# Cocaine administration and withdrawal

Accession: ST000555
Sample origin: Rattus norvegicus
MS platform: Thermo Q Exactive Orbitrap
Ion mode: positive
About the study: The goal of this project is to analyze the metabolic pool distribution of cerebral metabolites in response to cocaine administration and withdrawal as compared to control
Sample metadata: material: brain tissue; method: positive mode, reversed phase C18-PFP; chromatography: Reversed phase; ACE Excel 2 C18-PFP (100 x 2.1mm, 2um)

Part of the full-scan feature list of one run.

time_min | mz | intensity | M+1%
5.63 | 268.8 | 3.4e4 | -
5.64 | 104.3 | 3.7e4 | -
5.64 | 186.1 | 9.3e4 | -
5.64 | 282.5 | 6.0e4 | -
5.64 | 398.2 | 5.4e4 | -
5.65 | 795.9 | 1.4e5 | -
5.65 | 346.2 | 1.2e5 | -
5.65 | 602.5 | 4.6e4 | -
5.65 | 464.7 | 4.5e4 | -
5.65 | 299.3 | 3.8e4 | -
5.65 | 574.4 | 3.4e4 | 53
5.65 | 505.3 | 3.3e4 | -
5.66 | 800.6 | 8.5e4 | 81
5.66 | 343.1 | 8.3e4 | -
5.66 | 351.3 | 8.3e4 | -
5.66 | 344.3 | 8.3e4 | -
5.66 | 641.8 | 6.6e4 | -
5.66 | 565.3 | 5.3e4 | -
5.66 | 563.3 | 5.0e4 | -
5.66 | 547.4 | 4.5e4 | -
5.66 | 371.1 | 4.4e4 | -
5.66 | 562.4 | 4.2e4 | -
5.66 | 363.2 | 4.0e4 | -
5.66 | 821.7 | 3.7e4 | -
5.66 | 329.4 | 3.5e4 | -
5.66 | 752.6 | 3.4e4 | -
5.67 | 754.5 | 8.6e4 | 64
5.67 | 836.6 | 4.6e4 | 39
5.67 | 552.9 | 4.5e4 | -
5.67 | 352.3 | 4.0e4 | -
5.67 | 255.2 | 3.5e4 | -
5.67 | 648.6 | 8.1e4 | -
5.67 | 342.4 | 7.1e4 | -
5.67 | 881.8 | 5.9e4 | 59
5.67 | 708.3 | 5.5e4 | 62
5.67 | 325.2 | 4.6e4 | -
5.67 | 590.9 | 3.7e4 | -
5.67 | 711.2 | 3.6e4 | -
5.67 | 903.9 | 3.4e4 | -
5.68 | 327.3 | 1.3e5 | 29
5.68 | 682.8 | 6.5e4 | 33
5.68 | 642.4 | 3.5e4 | -
5.69 | 305.3 | 8.5e4 | -
5.69 | 347.4 | 7.6e4 | -
5.69 | 96.4 | 5.4e4 | -
5.69 | 359.3 | 4.8e4 | -
5.69 | 662.4 | 3.6e4 | -
5.71 | 373.5 | 1.2e5 | -
5.71 | 733.7 | 8.1e4 | -
5.71 | 615.4 | 4.5e4 | -
5.71 | 490.1 | 3.6e4 | -
5.71 | 903.3 | 3.5e4 | -
5.72 | 281.3 | 6.6e4 | -
5.72 | 599.5 | 6.6e4 | 63
5.72 | 298.2 | 6.5e4 | -
5.72 | 614.5 | 4.7e4 | -
5.72 | 616.4 | 4.5e4 | -
5.72 | 303.3 | 4.3e4 | -
5.72 | 737.0 | 4.3e4 | -
5.72 | 476.8 | 4.2e4 | -
5.72 | 339.3 | 4.1e4 | -
5.72 | 617.5 | 3.9e4 | -
5.72 | 458.3 | 3.8e4 | -
5.72 | 724.6 | 3.5e4 | -
5.72 | 628.4 | 3.4e4 | -
5.73 | 353.4 | 1.4e5 | 28
5.73 | 167.2 | 1.2e5 | -
5.73 | 331.3 | 1.1e5 | -
5.73 | 794.6 | 9.9e4 | -
5.73 | 811.7 | 8.8e4 | -
5.73 | 810.6 | 8.3e4 | -
5.73 | 337.3 | 7.4e4 | -
5.73 | 315.1 | 6.2e4 | -
5.73 | 905.9 | 4.3e4 | -
5.73 | 389.2 | 3.8e4 | -
5.73 | 664.5 | 3.7e4 | -
5.73 | 868.5 | 3.4e4 | -
5.74 | 608.4 | 1.4e5 | -
5.74 | 783.7 | 8.3e4 | -
5.74 | 548.3 | 7.1e4 | 32
5.74 | 780.9 | 6.1e4 | -
5.74 | 613.6 | 5.0e4 | -
5.74 | 604.5 | 4.7e4 | -
5.74 | 808.6 | 4.7e4 | -
5.74 | 234.1 | 4.3e4 | -
5.74 | 367.3 | 4.0e4 | -
5.74 | 611.4 | 3.9e4 | -
5.74 | 366.3 | 3.9e4 | -
5.74 | 605.5 | 3.7e4 | -
5.74 | 502.4 | 3.7e4 | -
5.74 | 477.7 | 3.4e4 | -
5.74 | 314.4 | 3.3e4 | -
5.75 | 837.8 | 3.7e4 | -
5.76 | 721.2 | 1.2e5 | 45
5.76 | 370.3 | 7.1e4 | -
5.76 | 361.2 | 6.5e4 | -
5.76 | 308.2 | 3.6e4 | -
5.77 | 256.9 | 6.7e4 | 16
5.77 | 372.3 | 4.4e4 | -
5.79 | 268.7 | 3.7e4 | -
5.79 | 196.1 | 3.7e4 | -
5.79 | 300.3 | 9.5e4 | -
5.79 | 315.2 | 6.0e4 | -
5.79 | 324.2 | 4.7e4 | -
5.79 | 329.3 | 3.5e4 | -
5.79 | 301.3 | 3.3e4 | -
5.81 | 773.6 | 6.4e4 | -
5.81 | 165.0 | 4.9e4 | -
5.81 | 288.4 | 4.0e4 | -
5.81 | 332.1 | 5.0e4 | -
5.84 | 772.6 | 1.2e5 | -
5.84 | 466.3 | 3.5e4 | -
5.84 | 764.6 | 3.3e4 | -
5.84 | 256.3 | 3.4e4 | -
5.84 | 600.8 | 3.3e4 | -
5.85 | 859.9 | 4.5e4 | -
5.85 | 613.6 | 4.5e4 | -
5.86 | 375.0 | 5.1e4 | -
5.86 | 671.5 | 3.8e4 | -
5.86 | 96.3 | 4.5e4 | -
5.86 | 397.2 | 3.6e4 | -
5.86 | 606.5 | 3.4e4 | -
5.87 | 416.6 | 8.4e4 | -
5.87 | 815.8 | 6.3e4 | 50
5.87 | 417.6 | 6.1e4 | -
5.87 | 758.9 | 6.0e4 | -
5.87 | 160.4 | 5.2e4 | -
5.88 | 998.9 | 4.2e4 | -
5.88 | 368.8 | 4.1e4 | -
5.88 | 586.2 | 1.1e5 | 34
5.88 | 371.1 | 8.4e4 | -
5.88 | 614.2 | 5.7e4 | 61
5.88 | 492.6 | 5.5e4 | -
5.88 | 905.8 | 5.3e4 | 70
5.88 | 833.6 | 5.1e4 | -
5.88 | 621.4 | 4.8e4 | -
5.88 | 620.6 | 4.7e4 | -
5.88 | 619.5 | 4.6e4 | -
5.88 | 478.9 | 4.4e4 | 50
5.88 | 97.1 | 4.4e4 | -
5.88 | 884.7 | 4.3e4 | 62
5.88 | 619.0 | 4.2e4 | -
5.88 | 780.4 | 4.0e4 | -
5.88 | 622.3 | 3.9e4 | -
5.88 | 797.6 | 3.7e4 | -
5.88 | 870.5 | 3.7e4 | 53
5.88 | 881.9 | 3.7e4 | -
5.88 | 283.3 | 3.5e4 | -
5.89 | 413.4 | 1.5e5 | 44
5.89 | 820.6 | 9.1e4 | 55
5.89 | 798.6 | 5.8e4 | -
5.89 | 791.6 | 5.5e4 | 57
5.89 | 591.5 | 4.9e4 | 55
5.89 | 603.5 | 4.5e4 | 61
5.89 | 834.7 | 4.4e4 | 34
5.89 | 599.5 | 4.4e4 | -
5.89 | 878.7 | 4.2e4 | -
5.89 | 907.8 | 3.9e4 | 62
5.89 | 842.6 | 3.7e4 | 64
5.89 | 709.5 | 3.6e4 | 42
5.89 | 818.8 | 3.4e4 | -
5.89 | 903.5 | 3.3e4 | -
5.90 | 620.0 | 3.8e4 | -
5.90 | 623.3 | 3.7e4 | -
5.91 | 387.5 | 1.6e5 | -
5.91 | 359.2 | 1.3e5 | 38
5.91 | 585.6 | 7.4e4 | -
5.91 | 758.5 | 4.3e4 | -
5.91 | 372.2 | 4.3e4 | -
5.91 | 607.6 | 4.1e4 | -
5.91 | 949.8 | 3.9e4 | 48
5.91 | 738.6 | 1.4e5 | -
5.91 | 375.5 | 1.0e5 | -
5.91 | 358.5 | 4.0e4 | -
5.91 | 948.7 | 3.6e4 | -
5.93 | 288.6 | 3.6e4 | 27
5.96 | 199.0 | 8.7e4 | -
5.96 | 105.0 | 5.3e4 | -
5.96 | 450.4 | 1.3e5 | -
5.97 | 882.5 | 6.9e4 | 77
5.98 | 799.3 | 5.2e4 | -
5.99 | 621.1 | 1.5e5 | -
5.99 | 153.2 | 1.4e5 | -
5.99 | 495.4 | 1.3e5 | -
5.99 | 689.3 | 6.5e4 | -
5.99 | 408.6 | 5.6e4 | -
5.99 | 961.1 | 5.4e4 | -
5.99 | 800.4 | 5.1e4 | -
5.99 | 413.2 | 4.5e4 | -
5.99 | 604.1 | 3.6e4 | -
5.99 | 816.7 | 1.2e5 | -
5.99 | 409.1 | 1.0e5 | -
5.99 | 801.7 | 1.0e5 | -
5.99 | 825.6 | 9.3e4 | 79
5.99 | 603.6 | 8.9e4 | -
5.99 | 611.8 | 8.8e4 | -
5.99 | 534.9 | 6.0e4 | -
5.99 | 874.1 | 5.9e4 | 71
5.99 | 604.6 | 5.9e4 | -
5.99 | 848.6 | 5.8e4 | -
